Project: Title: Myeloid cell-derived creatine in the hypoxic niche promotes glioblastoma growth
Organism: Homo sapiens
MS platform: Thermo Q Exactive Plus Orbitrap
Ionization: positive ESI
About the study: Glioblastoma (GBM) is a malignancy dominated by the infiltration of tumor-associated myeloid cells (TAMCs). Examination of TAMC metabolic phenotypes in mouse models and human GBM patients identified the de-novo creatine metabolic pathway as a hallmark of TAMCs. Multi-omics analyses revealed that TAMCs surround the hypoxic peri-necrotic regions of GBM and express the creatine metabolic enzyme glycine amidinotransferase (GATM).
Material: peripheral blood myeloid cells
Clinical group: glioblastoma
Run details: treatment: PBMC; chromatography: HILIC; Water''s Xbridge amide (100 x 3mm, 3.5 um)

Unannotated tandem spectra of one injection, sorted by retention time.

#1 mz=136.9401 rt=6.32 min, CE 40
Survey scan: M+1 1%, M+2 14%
strong (>30%): 135.1388 60.0712

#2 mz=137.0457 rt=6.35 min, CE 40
strong (>30%): 137.0462
medium (5-30%): 83.1114

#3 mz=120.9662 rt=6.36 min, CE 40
strong (>30%): 106.7224 72.2750 59.8574 70.7872 65.0376

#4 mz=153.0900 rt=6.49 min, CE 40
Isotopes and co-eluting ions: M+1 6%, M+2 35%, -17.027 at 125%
strong (>30%): 59.0606
weak (<5%): 94.9295 78.9556 94.8847

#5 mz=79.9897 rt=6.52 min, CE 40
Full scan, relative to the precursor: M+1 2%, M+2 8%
strong (>30%): 56.3690 70.0156

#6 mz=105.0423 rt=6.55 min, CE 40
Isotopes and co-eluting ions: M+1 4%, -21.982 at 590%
strong (>30%): 64.0158 93.3738 62.3348 78.7142 86.2512 59.1793 88.5787 54.1880 51.7414 51.2559

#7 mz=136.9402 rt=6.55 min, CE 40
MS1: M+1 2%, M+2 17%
strong (>30%): 92.0375 120.9007

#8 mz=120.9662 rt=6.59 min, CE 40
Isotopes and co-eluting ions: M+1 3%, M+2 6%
strong (>30%): 92.6454 68.9649 104.9158 59.4305 69.4523 51.4483 62.6936

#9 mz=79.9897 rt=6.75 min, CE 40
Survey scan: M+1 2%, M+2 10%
strong (>30%): 63.1818 72.6047 65.1662 56.4349 61.8561 63.3108

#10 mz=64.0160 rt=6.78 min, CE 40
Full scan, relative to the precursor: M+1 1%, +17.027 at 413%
strong (>30%): 55.3601 61.0397 55.5699

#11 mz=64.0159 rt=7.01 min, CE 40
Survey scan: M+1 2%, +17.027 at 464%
strong (>30%): 61.4502 53.2281 50.5235

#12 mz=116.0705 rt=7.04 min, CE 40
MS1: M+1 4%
strong (>30%): 70.0652
medium (5-30%): 116.0706

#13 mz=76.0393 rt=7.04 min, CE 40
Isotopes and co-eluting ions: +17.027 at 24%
strong (>30%): 58.0652 76.0393
medium (5-30%): 64.4579 51.1096 51.9705

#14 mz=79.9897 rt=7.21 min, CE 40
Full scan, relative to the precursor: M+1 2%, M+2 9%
strong (>30%): 62.5294 62.3976 68.8178 75.2948 53.9070

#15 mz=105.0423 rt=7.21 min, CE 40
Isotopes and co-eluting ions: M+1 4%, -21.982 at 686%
strong (>30%): 64.0159 94.8776 91.2633 64.1464

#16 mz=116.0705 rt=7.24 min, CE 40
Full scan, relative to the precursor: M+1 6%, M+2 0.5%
strong (>30%): 70.0652
medium (5-30%): 116.0705

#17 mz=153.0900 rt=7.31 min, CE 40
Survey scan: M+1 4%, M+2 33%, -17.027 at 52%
strong (>30%): 59.0606

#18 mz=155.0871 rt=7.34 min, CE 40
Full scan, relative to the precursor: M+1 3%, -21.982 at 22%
strong (>30%): 59.0606
weak (<5%): 114.0663 96.9219 114.0916

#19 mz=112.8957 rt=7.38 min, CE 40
strong (>30%): 112.8958
medium (5-30%): 70.0652

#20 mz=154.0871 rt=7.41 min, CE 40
strong (>30%): 59.0607 60.0640
medium (5-30%): 60.0574 154.0865 136.9290 87.1094

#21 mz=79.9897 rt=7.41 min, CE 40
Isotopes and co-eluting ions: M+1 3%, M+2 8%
strong (>30%): 50.9365 63.1710

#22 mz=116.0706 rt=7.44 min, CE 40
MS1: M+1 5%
strong (>30%): 70.0652
medium (5-30%): 116.0705

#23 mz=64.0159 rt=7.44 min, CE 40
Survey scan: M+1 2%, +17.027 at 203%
strong (>30%): 53.6359 52.8689 52.1862

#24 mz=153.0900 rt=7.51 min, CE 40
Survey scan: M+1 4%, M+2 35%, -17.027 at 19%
strong (>30%): 59.0606

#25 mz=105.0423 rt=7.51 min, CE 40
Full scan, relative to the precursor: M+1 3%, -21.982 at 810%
strong (>30%): 64.0160 57.0408 65.7855 66.4727

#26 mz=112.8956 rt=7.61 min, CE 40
strong (>30%): 112.8956
medium (5-30%): 85.0761 95.0603
weak (<5%): 61.0121

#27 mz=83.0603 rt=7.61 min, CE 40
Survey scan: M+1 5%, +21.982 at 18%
strong (>30%): 56.0496 79.4692
medium (5-30%): 63.4782

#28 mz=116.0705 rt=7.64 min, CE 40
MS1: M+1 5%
strong (>30%): 70.0652
medium (5-30%): 116.0705

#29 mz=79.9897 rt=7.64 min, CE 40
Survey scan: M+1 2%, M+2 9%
strong (>30%): 75.8357 53.9909 75.0227

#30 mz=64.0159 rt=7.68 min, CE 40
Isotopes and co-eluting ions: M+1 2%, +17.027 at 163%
strong (>30%): 53.4324 51.5984
